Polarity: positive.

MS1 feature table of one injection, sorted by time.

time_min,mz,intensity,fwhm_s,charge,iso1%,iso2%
16.36,494.475,2.4e1,6,-,-,-
16.36,314.247,1.1e1,2,-,-,-
16.37,660.648,6.1e1,36,-,-,-
16.37,638.664,5.9e1,7,-,-,-
16.37,554.578,5.6e1,7,-,-,-
16.37,182.193,5.1e1,25,-,-,-
16.37,600.553,3.9e1,8,-,-,-
16.37,656.606,3.5e1,9,-,-,-
16.37,671.620,2.9e1,5,-,-,-
16.37,599.519,2.9e1,8,-,-,-
16.37,339.351,2.3e1,4,-,-,-
16.37,685.651,1.7e1,6,-,-,-
16.37,530.469,1.5e1,4,-,-,-
16.38,609.615,5.6e1,6,-,-,-
16.38,549.511,4.4e1,8,-,-,-
16.38,406.338,4.0e1,4,-,-,-
16.38,587.529,3.9e1,9,-,-,-
16.38,508.491,3.7e1,10,-,-,-
16.38,441.349,2.4e1,5,-,-,-
16.39,567.579,4.3e1,7,-,-,-
16.39,526.543,3.8e1,5,-,-,-
16.39,586.547,3.1e1,7,-,-,-
16.39,698.659,2.8e1,4,-,-,-
16.39,612.650,2.8e1,4,-,-,-
16.39,881.620,2.0e1,4,-,-,-
16.39,525.524,1.8e1,5,-,-,-
16.39,517.451,1.7e1,7,-,-,-
16.40,658.636,4.3e1,7,-,-,-
16.40,560.525,3.9e1,5,-,-,-
16.40,603.570,3.7e1,3,-,-,-
16.40,615.572,3.2e1,4,-,-,-
16.40,663.657,2.9e1,3,-,-,-
16.40,142.994,1.1e1,6,-,-,-
16.41,616.582,5.7e1,13,-,-,-
16.41,637.642,4.0e1,9,-,-,-
16.41,700.661,3.8e1,7,-,-,-
16.41,537.520,3.2e1,5,-,-,-
16.41,556.580,3.0e1,9,-,-,-
16.41,391.303,2.1e1,3,-,-,-
16.41,591.403,1.6e1,4,-,-,-
16.41,624.647,6.2e1,13,-,-,-
16.41,569.585,3.4e1,8,-,-,-
16.41,429.317,2.8e1,6,-,-,-
16.41,217.110,2.7e1,4,-,-,-
16.41,734.760,1.5e1,7,-,-,-
16.41,394.362,1.3e1,4,-,-,-
16.41,355.284,1.2e1,5,-,-,-
16.42,619.599,5.4e1,9,-,-,-
16.42,628.580,3.8e1,6,-,-,-
16.42,716.702,3.6e1,7,-,-,-
16.42,702.681,3.6e1,5,-,-,-
16.42,599.529,3.1e1,10,-,-,-
16.42,102.130,2.3e1,14,-,-,-
16.42,763.528,1.9e1,5,-,-,-
16.42,545.492,1.8e1,6,-,-,-
16.43,704.695,3.6e1,7,-,-,-
16.43,651.683,3.4e1,3,-,-,-
16.43,139.988,3.2e1,4,-,-,-
16.43,532.487,2.8e1,9,-,-,-
16.43,470.477,1.7e1,5,-,-,-
16.43,250.187,1.6e1,6,-,-,-
16.44,596.621,5.8e1,6,-,-,-
16.44,313.243,3.2e1,12,-,-,-
16.44,585.505,2.0e1,4,-,-,-
16.44,706.729,1.9e1,3,-,-,-
16.44,341.271,1.9e1,4,-,-,-
16.44,149.028,1.2e1,6,-,-,-
16.45,662.668,5.5e1,9,-,-,-
16.45,593.591,5.3e1,15,-,-,-
16.45,635.631,4.1e1,4,-,-,-
16.45,553.558,4.1e1,9,-,-,-
16.45,649.634,3.6e1,3,-,-,-
16.45,103.959,3.3e1,48,-,-,-
16.45,720.719,3.0e1,3,-,-,-
16.45,136.027,2.1e1,9,-,-,-
16.46,554.568,6.1e1,7,-,-,-
16.46,575.536,3.4e1,4,-,-,-
16.46,217.114,2.8e1,8,-,-,-
16.46,557.482,2.7e1,5,-,-,-
16.46,788.629,2.5e1,3,-,-,-
16.46,793.584,2.2e1,4,-,-,-
16.46,705.711,2.2e1,3,-,-,-
16.46,556.593,2.1e1,4,-,-,-
16.46,111.522,1.9e1,7,-,-,-
16.46,593.581,6.1e1,11,-,-,-
16.46,678.697,4.5e1,9,-,-,-
16.46,549.516,3.4e1,5,-,-,-
16.46,528.440,2.6e1,5,-,-,-
16.46,140.998,2.5e1,5,-,-,-
16.46,726.679,2.3e1,8,-,-,-
16.46,929.269,8.1e0,3,-,-,-
16.47,445.324,3.5e1,5,-,-,-
16.47,643.594,2.7e1,4,-,-,-
16.47,243.887,2.2e1,4,-,-,-
16.47,927.262,1.7e1,5,-,-,-
16.47,715.210,1.5e1,4,-,-,-
16.47,512.401,1.4e1,5,-,-,-
16.48,603.559,4.4e1,7,-,-,-
16.48,184.990,2.7e1,14,-,-,-
16.48,519.470,2.2e1,3,-,-,-
16.48,717.697,1.6e1,4,-,-,-
16.48,182.974,1.4e1,6,-,-,-
16.49,524.521,4.8e1,6,-,-,-
16.49,652.673,4.3e1,4,-,-,-
16.49,675.654,3.3e1,4,-,-,-
16.49,709.691,2.5e1,4,-,-,-
16.50,602.573,5.3e1,9,-,-,-
16.50,591.570,5.2e1,10,-,-,-
16.50,522.509,4.4e1,9,-,-,-
16.50,143.966,3.0e1,3,-,-,-
16.50,273.173,2.4e1,18,-,-,-
16.50,585.525,2.4e1,3,-,-,-
16.50,484.498,2.3e1,4,-,-,-
16.50,341.276,2.1e1,13,-,-,-
16.50,339.348,1.8e1,7,-,-,-
16.50,105.959,1.7e1,3,-,-,-
16.50,112.523,1.0e1,7,-,-,-
16.51,526.545,3.1e1,3,-,-,-
16.51,597.615,2.6e1,4,-,-,-
16.51,494.481,2.1e1,5,-,-,-
16.52,660.641,5.4e1,4,-,-,-
16.52,605.576,4.6e1,3,-,-,-
16.52,551.542,4.2e1,4,-,-,-
16.52,556.586,2.5e1,3,-,-,-
16.52,397.336,2.0e1,7,-,-,-
16.52,509.488,1.9e1,4,-,-,-
16.52,630.604,6.1e1,12,-,-,-
16.52,676.678,4.8e1,10,-,-,-
16.52,561.532,2.9e1,4,-,-,-
16.53,482.472,3.1e1,4,-,-,-
16.53,716.694,2.8e1,4,-,-,-
16.53,612.196,2.7e1,3,-,-,-
16.54,550.534,5.6e1,17,-,-,-
16.54,692.688,4.2e1,8,-,-,-
16.54,399.317,4.1e1,8,-,-,-
16.54,510.514,3.7e1,5,-,-,-
16.54,611.636,3.2e1,5,-,-,-
16.54,734.698,2.5e1,7,-,-,-
16.54,544.487,2.3e1,5,-,-,-
16.54,699.657,1.6e1,4,-,-,-
16.54,502.441,1.1e1,4,-,-,-
16.55,610.625,6.1e1,5,-,-,-
16.55,588.559,5.0e1,8,-,-,-
16.55,645.611,3.6e1,6,-,-,-
16.55,702.685,3.6e1,7,-,-,-
16.55,357.263,3.4e1,4,-,-,-
16.55,684.639,3.1e1,7,-,-,-
16.55,639.668,2.8e1,8,-,-,-
16.55,335.287,1.3e1,5,-,-,-
16.56,610.194,5.5e1,10,1,61,-
16.56,633.616,4.6e1,7,-,-,-
16.56,673.646,2.8e1,4,-,-,-
16.56,140.997,1.4e1,6,-,-,-
16.56,625.214,1.1e1,5,-,-,-
16.56,149.027,1.0e1,2,-,-,-
16.57,616.594,5.6e1,5,-,-,-
16.57,678.672,5.2e1,3,-,-,-
16.57,647.631,3.8e1,3,-,-,-
16.57,649.645,3.6e1,5,-,-,-
16.57,385.306,3.4e1,4,-,-,-
16.57,525.526,3.0e1,6,-,-,-
16.57,613.542,2.8e1,4,-,-,-
16.57,613.191,1.0e1,6,-,-,-
16.57,538.534,5.9e1,2,-,-,-
16.57,576.553,5.6e1,9,-,-,-
16.57,537.522,3.7e1,10,-,-,-
16.57,526.547,3.5e1,3,-,-,-
16.57,704.698,3.1e1,6,-,-,-
16.57,546.511,3.0e1,8,-,-,-
16.58,401.295,3.6e1,6,-,-,-
16.58,692.705,3.6e1,9,-,-,-
16.58,669.615,3.5e1,5,-,-,-
16.58,705.691,3.0e1,8,-,-,-
16.58,598.619,2.8e1,5,-,-,-
16.58,764.534,1.8e1,4,-,-,-
16.58,124.093,1.3e1,3,-,-,-
16.58,171.148,1.1e1,6,-,-,-
16.59,581.581,5.2e1,4,-,-,-
16.59,626.556,3.4e1,4,-,-,-
16.59,545.472,3.2e1,6,-,-,-
16.60,618.604,6.0e1,5,-,-,-
16.60,662.664,5.8e1,4,-,-,-
16.60,597.619,3.8e1,5,-,-,-
16.60,612.531,3.5e1,6,-,-,-
16.60,551.543,3.5e1,4,-,-,-
16.60,617.458,1.5e1,5,-,-,-
16.61,565.558,4.9e1,13,-,-,-
16.61,591.559,4.8e1,5,-,-,-
16.61,524.524,4.8e1,4,-,-,-
16.61,678.688,4.7e1,4,-,-,-
16.61,614.571,4.2e1,4,-,-,-
16.61,510.501,4.2e1,3,-,-,-
16.61,668.639,3.2e1,5,-,-,-
16.61,521.491,2.9e1,6,-,-,-
16.61,539.531,2.9e1,3,-,-,-
16.61,627.558,2.8e1,6,-,-,-
16.61,665.688,2.3e1,5,-,-,-
16.61,265.975,1.3e1,6,-,-,-
16.62,406.334,4.4e1,6,-,-,-
16.62,573.526,3.6e1,5,-,-,-
